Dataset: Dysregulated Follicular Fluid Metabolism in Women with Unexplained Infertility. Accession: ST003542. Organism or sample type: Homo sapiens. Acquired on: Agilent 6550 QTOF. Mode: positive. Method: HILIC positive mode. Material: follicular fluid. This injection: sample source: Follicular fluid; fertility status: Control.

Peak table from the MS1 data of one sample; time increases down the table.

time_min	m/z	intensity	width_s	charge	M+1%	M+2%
10.59	314.9283	1.8e3	281	-	-	-
10.59	490.7882	1.7e3	230	-	-	-
10.59	904.6746	1.7e3	179	-	-	-
10.59	141.0349	1.5e3	85	-	-	-
10.59	235.0018	1.4e3	46	-	-	-
10.59	358.8357	1.3e3	137	-	-	-
10.69	176.0890	7.2e3	43	-	-	-
10.69	192.0752	2.8e3	97	-	-	-
10.69	576.1038	1.6e3	37	-	-	-
10.69	412.8998	1.6e3	246	-	-	-
10.69	175.0375	1.5e3	217	-	-	-
10.69	115.0195	1.4e3	57	-	-	-
10.69	153.0391	1.1e3	20	-	-	-
10.69	828.6767	1.1e3	97	-	-	-
10.69	728.5810	1.0e3	30	-	-	-
10.74	187.0756	1.8e3	74	-	-	-
10.74	233.0820	1.5e3	179	-	-	-
10.74	806.6942	1.5e3	179	-	-	-
10.74	171.0466	1.5e3	54	-	-	-
10.74	293.0434	1.4e3	201	-	-	-
10.74	129.0349	1.1e3	34	-	-	-
10.74	108.0792	1.1e3	85	-	-	-
10.74	208.0941	1.1e3	17	-	-	-
10.82	128.0688	5.6e3	31	-	-	-
10.82	107.0481	5.2e3	26	-	-	-
10.82	237.0245	4.6e3	102	-	-	-
10.82	114.0538	3.5e3	31	-	-	-
10.82	570.1702	2.2e3	26	-	-	-
10.82	363.0954	1.8e3	75	-	-	-
10.82	606.2506	1.6e3	217	-	-	-
10.82	132.0496	1.6e3	43	-	-	-
10.82	155.0793	1.5e3	353	-	-	-
10.82	267.1250	1.4e3	34	-	-	-
10.82	194.0816	1.4e3	188	-	-	-
10.82	223.9741	1.3e3	35	-	-	-
10.82	148.0415	1.3e3	82	-	-	-
10.82	468.8056	1.2e3	141	-	-	-
10.87	411.1729	4.9e3	25	-	-	-
10.87	291.1309	3.7e3	120	-	-	-
10.87	408.1949	3.6e3	25	-	-	-
